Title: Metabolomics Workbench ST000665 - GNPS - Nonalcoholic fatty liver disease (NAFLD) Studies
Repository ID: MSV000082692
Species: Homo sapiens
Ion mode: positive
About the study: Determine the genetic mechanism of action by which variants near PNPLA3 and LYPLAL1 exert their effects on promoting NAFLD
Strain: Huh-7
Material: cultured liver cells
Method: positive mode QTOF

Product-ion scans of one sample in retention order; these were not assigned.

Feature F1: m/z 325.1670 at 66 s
| m/z | rel. int. |
|---|---|
| 265.147 | 999 |
| 283.161 | 151 |
| 280.097 | 73 |

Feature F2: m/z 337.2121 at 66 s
| m/z | rel. int. |
|---|---|
| 337.210 | 999 |
| 59.063 | 264 |
| 279.098 | 226 |
| 216.949 | 93 |
| 277.020 | 73 |
| 187.117 | 34 |
| 195.040 | 26 |
| 319.261 | 23 |
| 161.100 | 16 |
| 57.037 | 14 |
| 319.194 | 11 |
| 277.142 | 10 |

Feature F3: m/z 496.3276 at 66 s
| m/z | rel. int. |
|---|---|
| 496.329 | 999 |
| 184.073 | 523 |
| 185.076 | 200 |
| 186.079 | 159 |
| 478.315 | 66 |
| 283.177 | 46 |
| 302.269 | 32 |
| 195.038 | 26 |
| 125.000 | 25 |
| 86.098 | 19 |

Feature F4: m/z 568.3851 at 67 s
| m/z | rel. int. |
|---|---|
| 184.073 | 999 |
| 568.390 | 216 |
| 559.874 | 103 |
| 550.327 | 78 |
| 125.000 | 32 |

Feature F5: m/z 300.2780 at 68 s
| m/z | rel. int. |
|---|---|
| 300.277 | 999 |
| 58.068 | 250 |
| 140.143 | 211 |
| 235.164 | 101 |
| 209.150 | 88 |
| 263.733 | 66 |
| 275.198 | 34 |
| 283.175 | 28 |
| 261.182 | 22 |
| 259.168 | 18 |
| 55.057 | 12 |
| 265.252 | 11 |
| 283.261 | 11 |
| 179.102 | 11 |
| 123.118 | 11 |
| 133.089 | 10 |
| 84.084 | 10 |
| 134.071 | 9 |

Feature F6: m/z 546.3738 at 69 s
| m/z | rel. int. |
|---|---|
| 546.375 | 999 |
| 537.861 | 380 |
| 184.071 | 175 |
| 361.278 | 107 |
| 291.230 | 97 |
| 89.059 | 68 |
| 133.086 | 65 |
| 147.078 | 62 |
| 177.110 | 58 |
| 335.257 | 56 |
| 131.069 | 54 |
| 221.137 | 45 |
| 247.201 | 45 |
| 71.087 | 43 |
| 209.120 | 41 |
| 185.085 | 39 |
| 121.065 | 38 |
| 186.078 | 36 |

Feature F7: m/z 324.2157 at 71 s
| m/z | rel. int. |
|---|---|
| 324.214 | 999 |
| 149.024 | 750 |
| 265.148 | 694 |
| 279.156 | 471 |
| 307.258 | 439 |
| 279.094 | 425 |
| 205.086 | 382 |
| 195.033 | 212 |
| 201.045 | 210 |
| 113.059 | 161 |
| 81.068 | 109 |
| 306.236 | 80 |
| 306.261 | 80 |
| 163.113 | 77 |
| 195.063 | 64 |
| 180.974 | 61 |
| 101.095 | 61 |
| 57.076 | 57 |

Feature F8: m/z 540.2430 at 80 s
| m/z | rel. int. |
|---|---|
| 540.245 | 999 |
| 479.184 | 444 |
| 497.203 | 147 |
| 343.194 | 59 |
| 179.982 | 41 |
| 327.203 | 41 |
| 482.322 | 27 |
| 522.227 | 21 |
| 192.959 | 19 |
| 136.936 | 16 |
| 184.074 | 16 |
| 346.304 | 14 |

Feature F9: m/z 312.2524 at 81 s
| m/z | rel. int. |
|---|---|
| 183.102 | 999 |
| 118.087 | 683 |
| 312.250 | 665 |
| 295.230 | 185 |
| 121.064 | 183 |
| 295.185 | 132 |
| 89.061 | 101 |
| 57.071 | 98 |
| 165.090 | 90 |
| 221.118 | 45 |
| 100.112 | 42 |
| 135.127 | 42 |
| 294.282 | 41 |
| 95.049 | 35 |
| 277.224 | 30 |

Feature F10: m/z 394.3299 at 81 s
| m/z | rel. int. |
|---|---|
| 377.262 | 999 |
| 394.331 | 466 |
| 100.113 | 222 |
| 293.005 | 94 |
| 293.173 | 69 |
| 195.123 | 56 |
| 232.984 | 48 |
| 377.322 | 45 |
| 275.189 | 41 |
| 149.026 | 37 |
| 293.196 | 35 |
| 195.033 | 32 |

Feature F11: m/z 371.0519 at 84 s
| m/z | rel. int. |
|---|---|
| 371.055 | 999 |
| 195.037 | 482 |
| 59.062 | 324 |
| 268.262 | 264 |
| 116.967 | 205 |
| 329.004 | 163 |
| 116.973 | 116 |
| 267.000 | 98 |
| 313.321 | 97 |
| 353.055 | 75 |
| 134.974 | 70 |
| 335.306 | 55 |
| 310.990 | 53 |
| 311.004 | 53 |
| 232.981 | 46 |
| 353.034 | 37 |
| 268.949 | 33 |
| 100.113 | 30 |

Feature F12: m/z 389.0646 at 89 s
| m/z | rel. int. |
|---|---|
| 195.036 | 999 |
| 116.968 | 294 |
| 371.053 | 178 |
| 389.065 | 64 |
| 134.978 | 39 |

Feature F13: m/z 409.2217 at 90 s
| m/z | rel. int. |
|---|---|
| 349.165 | 999 |
| 267.163 | 291 |
| 367.177 | 192 |
| 285.174 | 49 |
| 327.181 | 49 |
| 374.163 | 42 |
| 350.193 | 36 |
| 308.187 | 35 |
| 180.977 | 33 |

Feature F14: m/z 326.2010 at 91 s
| m/z | rel. int. |
|---|---|
| 267.164 | 999 |
| 326.202 | 400 |
| 285.173 | 292 |
| 235.221 | 77 |
| 100.113 | 63 |
| 221.095 | 56 |
| 192.096 | 47 |
| 309.236 | 44 |
| 308.255 | 44 |
| 307.997 | 44 |
| 266.154 | 41 |
| 95.088 | 33 |

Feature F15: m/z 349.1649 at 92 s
| m/z | rel. int. |
|---|---|
| 349.165 | 999 |
| 289.152 | 127 |
| 120.961 | 109 |
| 267.166 | 106 |
| 114.070 | 64 |
| 113.066 | 63 |
| 285.176 | 50 |
| 149.063 | 49 |
| 155.116 | 37 |
| 307.986 | 35 |
| 278.225 | 33 |
| 121.098 | 33 |
| 116.967 | 32 |
| 235.124 | 15 |

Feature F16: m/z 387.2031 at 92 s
| m/z | rel. int. |
|---|---|
| 267.163 | 999 |
| 285.173 | 250 |
| 327.185 | 212 |
| 345.207 | 38 |
| 327.225 | 31 |

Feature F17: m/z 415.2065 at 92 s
| m/z | rel. int. |
|---|---|
| 415.209 | 999 |
| 100.112 | 282 |
| 101.116 | 123 |
| 303.082 | 79 |
| 316.285 | 57 |
| 398.296 | 41 |
| 370.349 | 40 |
| 398.236 | 31 |
| 83.088 | 28 |
| 232.991 | 24 |
| 272.162 | 23 |
| 317.167 | 23 |
| 373.145 | 20 |
| 355.092 | 19 |
| 301.151 | 18 |
| 272.147 | 17 |
| 398.258 | 15 |
| 217.019 | 15 |

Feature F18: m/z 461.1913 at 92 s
| m/z | rel. int. |
|---|---|
| 461.195 | 999 |
| 232.983 | 311 |
| 357.171 | 260 |
| 250.997 | 122 |
| 195.037 | 86 |
| 444.319 | 65 |
| 401.095 | 62 |
| 401.222 | 62 |
| 341.178 | 57 |
| 328.191 | 45 |
| 444.296 | 39 |
| 419.104 | 38 |
| 148.888 | 37 |
| 401.232 | 37 |
| 190.938 | 25 |
| 59.063 | 21 |
| 59.072 | 19 |
| 426.280 | 13 |

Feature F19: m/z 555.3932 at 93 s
| m/z | rel. int. |
|---|---|
| 495.371 | 999 |
| 267.163 | 750 |
| 497.333 | 378 |
| 497.269 | 222 |
| 495.237 | 190 |
| 495.139 | 169 |
| 327.185 | 137 |
| 184.071 | 132 |
| 301.205 | 124 |
| 496.336 | 106 |
| 495.220 | 106 |
| 497.369 | 95 |
| 555.398 | 78 |
| 518.315 | 65 |
| 285.172 | 64 |
| 475.288 | 62 |
| 217.010 | 56 |
| 184.078 | 52 |

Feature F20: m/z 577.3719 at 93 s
| m/z | rel. int. |
|---|---|
| 517.358 | 999 |
| 577.368 | 358 |
| 323.195 | 338 |
| 195.033 | 247 |
| 474.206 | 179 |
| 456.194 | 162 |
| 517.154 | 115 |
| 517.210 | 113 |
| 349.184 | 106 |
| 381.267 | 99 |
| 497.439 | 85 |
| 177.111 | 84 |
| 478.293 | 83 |
| 476.190 | 83 |
| 349.163 | 71 |
| 517.231 | 58 |
| 535.360 | 56 |
| 116.967 | 41 |

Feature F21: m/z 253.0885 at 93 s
| m/z | rel. int. |
|---|---|
| 195.036 | 999 |
| 116.968 | 699 |
| 59.063 | 442 |
| 253.090 | 97 |
| 134.978 | 84 |
| 88.937 | 35 |
| 114.952 | 32 |

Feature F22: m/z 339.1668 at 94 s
| m/z | rel. int. |
|---|---|
| 339.169 | 999 |
| 158.996 | 634 |
| 98.977 | 246 |
| 219.012 | 159 |
| 214.956 | 97 |
| 149.061 | 90 |
| 219.025 | 84 |
| 237.024 | 68 |
| 121.031 | 49 |
| 80.987 | 40 |
| 160.136 | 37 |
| 147.081 | 36 |
| 159.033 | 28 |

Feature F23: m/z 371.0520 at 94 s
| m/z | rel. int. |
|---|---|
| 371.052 | 999 |
| 195.035 | 948 |
| 116.968 | 494 |
| 329.005 | 307 |
| 59.062 | 242 |
| 268.268 | 198 |
| 268.260 | 193 |
| 326.130 | 175 |
| 118.985 | 158 |
| 228.132 | 122 |
| 353.048 | 121 |
| 134.981 | 112 |
| 294.287 | 111 |
| 248.230 | 76 |
| 129.052 | 73 |
| 311.195 | 57 |
| 293.176 | 55 |
| 251.119 | 51 |

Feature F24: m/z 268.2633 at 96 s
| m/z | rel. int. |
|---|---|
| 268.263 | 999 |
| 195.035 | 327 |
| 251.187 | 307 |
| 67.054 | 140 |
| 251.206 | 129 |
| 238.260 | 126 |
| 175.127 | 108 |
| 223.967 | 92 |
| 223.982 | 92 |
| 73.033 | 87 |
| 177.055 | 81 |
| 98.988 | 81 |
| 59.052 | 70 |
| 250.987 | 65 |
| 238.136 | 63 |
| 99.000 | 61 |
| 93.064 | 59 |
| 116.962 | 55 |

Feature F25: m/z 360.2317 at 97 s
| m/z | rel. int. |
|---|---|
| 300.198 | 999 |
| 163.074 | 939 |
| 343.198 | 552 |
| 360.232 | 497 |
| 342.249 | 232 |
| 325.235 | 226 |
| 105.034 | 213 |
| 58.069 | 155 |
| 343.096 | 131 |
| 105.069 | 96 |
| 299.189 | 81 |
| 133.095 | 72 |
| 117.079 | 68 |
| 81.070 | 56 |
| 301.200 | 54 |
| 100.121 | 47 |

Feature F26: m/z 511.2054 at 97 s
| m/z | rel. int. |
|---|---|
| 451.164 | 999 |
| 511.211 | 606 |
| 232.982 | 322 |
| 469.172 | 259 |
| 317.176 | 216 |
| 391.122 | 105 |
| 148.887 | 99 |
| 293.185 | 65 |
| 391.160 | 60 |
| 250.988 | 48 |
| 452.159 | 32 |
| 184.070 | 31 |

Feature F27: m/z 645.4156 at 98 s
| m/z | rel. int. |
|---|---|
| 367.194 | 999 |
| 546.350 | 594 |
| 585.354 | 313 |
| 544.339 | 115 |
| 560.307 | 100 |
| 184.072 | 95 |
| 585.168 | 88 |
| 391.182 | 72 |
| 391.122 | 65 |
| 390.133 | 54 |
| 628.472 | 42 |
| 391.146 | 36 |
| 485.258 | 33 |
| 293.175 | 31 |

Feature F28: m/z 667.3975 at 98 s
| m/z | rel. int. |
|---|---|
| 667.395 | 999 |
| 547.404 | 544 |
| 293.177 | 404 |
| 607.349 | 166 |
| 413.138 | 140 |
| 389.184 | 136 |
| 540.324 | 101 |
| 607.417 | 90 |
| 353.198 | 72 |
| 311.186 | 61 |
| 352.232 | 52 |
| 607.328 | 52 |
| 367.210 | 50 |
| 353.220 | 48 |
| 367.193 | 43 |
| 353.128 | 36 |
| 373.205 | 34 |
| 527.300 | 32 |

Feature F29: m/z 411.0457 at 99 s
| m/z | rel. int. |
|---|---|
| 217.018 | 999 |
| 293.179 | 166 |
| 411.046 | 166 |

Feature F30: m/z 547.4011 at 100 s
| m/z | rel. int. |
|---|---|
| 184.073 | 999 |
| 293.179 | 678 |
| 487.206 | 469 |
| 185.076 | 238 |
| 232.982 | 117 |
| 311.190 | 104 |
| 529.347 | 71 |
| 124.999 | 52 |
| 488.271 | 31 |

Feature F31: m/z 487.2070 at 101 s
| m/z | rel. int. |
|---|---|
| 487.208 | 999 |
| 232.983 | 407 |
| 367.194 | 133 |
| 427.006 | 81 |
| 148.888 | 68 |
| 250.994 | 60 |
| 367.217 | 35 |
| 293.182 | 32 |
| 146.872 | 29 |
| 324.899 | 21 |
| 427.024 | 21 |
| 445.017 | 20 |
| 367.082 | 13 |

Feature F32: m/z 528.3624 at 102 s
| m/z | rel. int. |
|---|---|
| 528.362 | 999 |
| 387.289 | 266 |
| 469.291 | 185 |
| 339.289 | 128 |
| 345.302 | 64 |
| 104.108 | 13 |
| 510.290 | 11 |
| 478.326 | 11 |
| 289.271 | 11 |
| 487.212 | 11 |
| 184.074 | 10 |
| 121.103 | 8 |
| 69.073 | 8 |

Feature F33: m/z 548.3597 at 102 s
| m/z | rel. int. |
|---|---|
| 548.359 | 999 |
| 184.073 | 270 |
| 488.211 | 220 |
| 293.180 | 216 |
| 294.183 | 196 |
| 185.076 | 107 |
| 186.077 | 67 |
| 530.352 | 40 |
| 232.982 | 40 |
| 312.194 | 39 |
| 487.211 | 36 |
| 311.188 | 28 |
| 250.995 | 25 |
| 489.235 | 19 |
| 506.217 | 15 |
| 125.000 | 14 |
| 233.987 | 12 |

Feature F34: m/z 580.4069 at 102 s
| m/z | rel. int. |
|---|---|
| 522.356 | 999 |
| 184.073 | 522 |
| 580.408 | 120 |
| 504.345 | 47 |

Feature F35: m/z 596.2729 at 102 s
| m/z | rel. int. |
|---|---|
| 596.281 | 999 |
| 497.347 | 300 |
| 184.072 | 240 |
| 455.337 | 215 |
| 497.278 | 182 |
| 496.334 | 149 |
| 536.414 | 93 |
| 402.192 | 91 |
| 504.281 | 90 |
| 402.206 | 76 |
| 560.310 | 73 |
| 497.376 | 54 |
| 441.210 | 49 |
| 104.109 | 46 |
| 560.280 | 33 |
| 311.183 | 33 |
| 293.179 | 32 |
| 578.266 | 30 |

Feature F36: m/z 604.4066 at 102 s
| m/z | rel. int. |
|---|---|
| 546.355 | 999 |
| 544.337 | 669 |
| 184.072 | 365 |
| 485.266 | 174 |
| 528.347 | 37 |
| 339.288 | 32 |
| 146.980 | 31 |

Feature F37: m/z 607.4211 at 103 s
| m/z | rel. int. |
|---|---|
| 293.178 | 999 |
| 547.403 | 819 |
| 311.188 | 169 |
| 487.205 | 112 |
| 353.197 | 69 |
| 607.421 | 65 |

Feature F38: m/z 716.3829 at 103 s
| m/z | rel. int. |
|---|---|
| 522.354 | 999 |
| 184.073 | 284 |
| 716.392 | 214 |

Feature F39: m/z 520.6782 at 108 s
| m/z | rel. int. |
|---|---|
| 184.073 | 999 |
| 461.255 | 844 |
| 457.197 | 159 |
| 460.247 | 144 |
| 502.335 | 136 |
| 503.322 | 113 |
| 460.266 | 103 |
| 104.108 | 96 |
| 315.279 | 87 |
| 443.347 | 79 |
| 503.299 | 75 |
| 475.215 | 64 |
| 518.306 | 62 |
| 489.778 | 51 |
| 125.004 | 49 |
| 498.787 | 47 |
| 339.282 | 46 |
| 146.980 | 46 |

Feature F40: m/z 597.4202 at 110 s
| m/z | rel. int. |
|---|---|
| 343.195 | 999 |
| 537.222 | 532 |
| 597.416 | 162 |

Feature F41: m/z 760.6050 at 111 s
| m/z | rel. int. |
|---|---|
| 184.073 | 999 |
| 518.260 | 251 |
| 522.357 | 210 |
| 457.200 | 144 |
| 700.375 | 140 |
| 700.319 | 118 |
| 475.204 | 68 |
| 544.339 | 66 |
| 349.209 | 65 |
| 758.122 | 60 |
| 716.421 | 56 |
| 702.443 | 53 |
| 456.283 | 53 |
| 523.342 | 50 |
| 343.186 | 47 |
| 725.460 | 44 |
| 701.394 | 43 |
| 697.411 | 43 |

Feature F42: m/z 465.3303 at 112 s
| m/z | rel. int. |
|---|---|
| 465.334 | 999 |
| 59.062 | 530 |
| 345.206 | 120 |
| 343.194 | 61 |
| 346.204 | 26 |
| 344.199 | 26 |
| 271.112 | 23 |
| 439.042 | 22 |
| 405.075 | 21 |
| 405.172 | 21 |
| 385.272 | 20 |
| 195.037 | 19 |
| 344.184 | 19 |
| 343.213 | 19 |

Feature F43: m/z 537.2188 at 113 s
| m/z | rel. int. |
|---|---|
| 343.195 | 999 |
| 477.185 | 691 |
| 232.982 | 159 |
| 435.166 | 72 |
| 417.165 | 66 |
| 250.992 | 62 |
| 148.896 | 51 |
| 495.207 | 31 |

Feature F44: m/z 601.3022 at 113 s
| m/z | rel. int. |
|---|---|
| 195.036 | 999 |
| 320.196 | 192 |
| 321.202 | 171 |
| 319.198 | 171 |
| 541.230 | 120 |
| 116.967 | 79 |
| 481.185 | 61 |
| 540.199 | 41 |
| 339.206 | 39 |
| 299.194 | 39 |
| 303.249 | 38 |

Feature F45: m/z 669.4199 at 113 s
| m/z | rel. int. |
|---|---|
| 669.415 | 999 |
| 343.198 | 123 |
| 365.187 | 104 |
| 427.012 | 54 |
| 195.035 | 50 |
| 584.289 | 24 |
| 611.434 | 22 |
| 609.319 | 22 |
| 389.246 | 20 |
| 319.199 | 16 |
| 331.200 | 12 |
| 663.566 | 12 |
| 609.081 | 9 |
| 366.190 | 9 |
| 364.065 | 9 |
| 611.298 | 8 |
| 529.324 | 8 |
| 329.210 | 7 |

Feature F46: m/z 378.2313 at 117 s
| m/z | rel. int. |
|---|---|
| 319.195 | 999 |
| 279.093 | 232 |
| 378.232 | 148 |
| 337.205 | 132 |
| 320.195 | 97 |
| 201.047 | 58 |
| 100.114 | 41 |
| 337.164 | 33 |

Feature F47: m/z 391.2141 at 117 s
| m/z | rel. int. |
|---|---|
| 331.197 | 999 |
| 149.023 | 473 |
| 349.206 | 84 |
| 167.030 | 78 |
| 373.073 | 48 |
| 197.039 | 42 |
| 116.969 | 33 |

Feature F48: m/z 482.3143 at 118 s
| m/z | rel. int. |
|---|---|
| 482.315 | 999 |
| 341.294 | 379 |
| 283.176 | 141 |
| 339.289 | 138 |
| 340.294 | 86 |
| 464.310 | 78 |
| 310.301 | 69 |
| 133.086 | 42 |
| 421.262 | 42 |
| 464.286 | 42 |
| 89.061 | 31 |
| 177.113 | 30 |
| 308.303 | 23 |
| 303.221 | 20 |
| 319.221 | 19 |
| 465.369 | 18 |
| 465.393 | 18 |
| 362.255 | 18 |

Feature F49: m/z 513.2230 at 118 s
| m/z | rel. int. |
|---|---|
| 513.223 | 999 |
| 232.983 | 203 |
| 319.194 | 139 |
| 250.992 | 47 |
| 184.074 | 29 |
| 148.890 | 26 |
| 146.871 | 23 |
| 337.205 | 20 |
| 186.083 | 17 |
| 185.080 | 15 |
| 511.601 | 14 |
| 269.010 | 12 |

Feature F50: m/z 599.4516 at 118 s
| m/z | rel. int. |
|---|---|
| 319.195 | 999 |
| 337.205 | 109 |

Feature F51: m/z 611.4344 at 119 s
| m/z | rel. int. |
|---|---|
| 331.195 | 999 |
| 611.438 | 605 |
| 319.193 | 183 |
| 349.205 | 67 |
| 417.167 | 65 |
| 355.079 | 39 |
| 104.107 | 37 |
| 551.176 | 35 |

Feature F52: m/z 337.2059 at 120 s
| m/z | rel. int. |
|---|---|
| 337.211 | 999 |
| 319.193 | 716 |
| 279.096 | 284 |
| 320.300 | 261 |
| 59.062 | 196 |
| 277.022 | 57 |
| 302.304 | 39 |
| 301.182 | 39 |
| 95.086 | 38 |
| 109.101 | 35 |
| 201.049 | 34 |
| 139.009 | 26 |
| 69.071 | 22 |

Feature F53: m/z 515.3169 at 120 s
| m/z | rel. int. |
|---|---|
| 515.318 | 999 |
| 195.036 | 306 |
| 235.076 | 195 |
| 457.261 | 138 |
| 232.980 | 61 |
| 234.978 | 60 |
| 455.148 | 41 |
| 237.081 | 36 |
| 217.014 | 32 |
| 116.966 | 28 |
| 177.023 | 26 |
| 148.889 | 19 |
| 233.987 | 18 |
| 456.296 | 17 |
| 455.208 | 17 |
| 136.932 | 14 |
| 59.064 | 12 |

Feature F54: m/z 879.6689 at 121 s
| m/z | rel. int. |
|---|---|
| 599.434 | 999 |
| 319.194 | 608 |
| 879.672 | 127 |
| 337.209 | 71 |

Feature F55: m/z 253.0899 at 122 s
| m/z | rel. int. |
|---|---|
| 195.036 | 999 |
| 116.968 | 622 |
| 59.062 | 364 |
| 253.090 | 98 |
| 134.978 | 52 |
| 88.936 | 33 |
| 152.990 | 30 |

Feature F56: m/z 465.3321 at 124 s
| m/z | rel. int. |
|---|---|
| 465.332 | 999 |
| 59.063 | 557 |
| 405.199 | 108 |
| 345.208 | 54 |
| 369.214 | 34 |
| 293.183 | 31 |
| 283.043 | 30 |
| 448.301 | 28 |
| 448.322 | 28 |
| 433.755 | 28 |
| 405.316 | 27 |
| 299.076 | 23 |
| 223.081 | 20 |
| 116.971 | 19 |
| 195.044 | 19 |

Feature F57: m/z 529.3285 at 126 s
| m/z | rel. int. |
|---|---|
| 529.329 | 999 |
| 492.344 | 168 |
| 335.217 | 152 |
| 201.045 | 84 |
| 104.106 | 69 |
| 499.800 | 49 |
| 122.071 | 47 |
| 335.124 | 43 |
| 104.114 | 40 |
| 335.284 | 39 |
| 492.322 | 36 |
| 327.287 | 35 |
| 492.282 | 30 |
| 86.102 | 28 |
| 365.251 | 21 |
| 346.011 | 20 |
| 335.266 | 20 |
| 316.945 | 19 |

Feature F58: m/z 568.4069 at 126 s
| m/z | rel. int. |
|---|---|
| 510.355 | 999 |
| 374.302 | 156 |
| 184.073 | 122 |
| 568.408 | 97 |
| 492.344 | 67 |

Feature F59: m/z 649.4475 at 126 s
| m/z | rel. int. |
|---|---|
| 369.212 | 999 |
| 649.450 | 647 |
| 532.329 | 73 |
| 589.455 | 59 |
| 455.316 | 58 |
| 321.268 | 54 |
| 184.070 | 49 |
| 319.190 | 49 |
| 588.450 | 44 |
| 351.261 | 34 |
| 320.198 | 32 |
| 293.187 | 31 |

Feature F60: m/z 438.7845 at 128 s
| m/z | rel. int. |
|---|---|
| 438.784 | 999 |
| 319.193 | 692 |
| 421.349 | 456 |
| 239.147 | 453 |
| 293.174 | 228 |
| 184.075 | 223 |
| 309.204 | 175 |
| 421.378 | 77 |
| 149.018 | 72 |
| 379.222 | 65 |
| 367.208 | 48 |
| 133.087 | 47 |
| 314.143 | 45 |
| 301.170 | 44 |
| 214.958 | 43 |
| 192.958 | 41 |
| 89.057 | 40 |
| 245.100 | 39 |
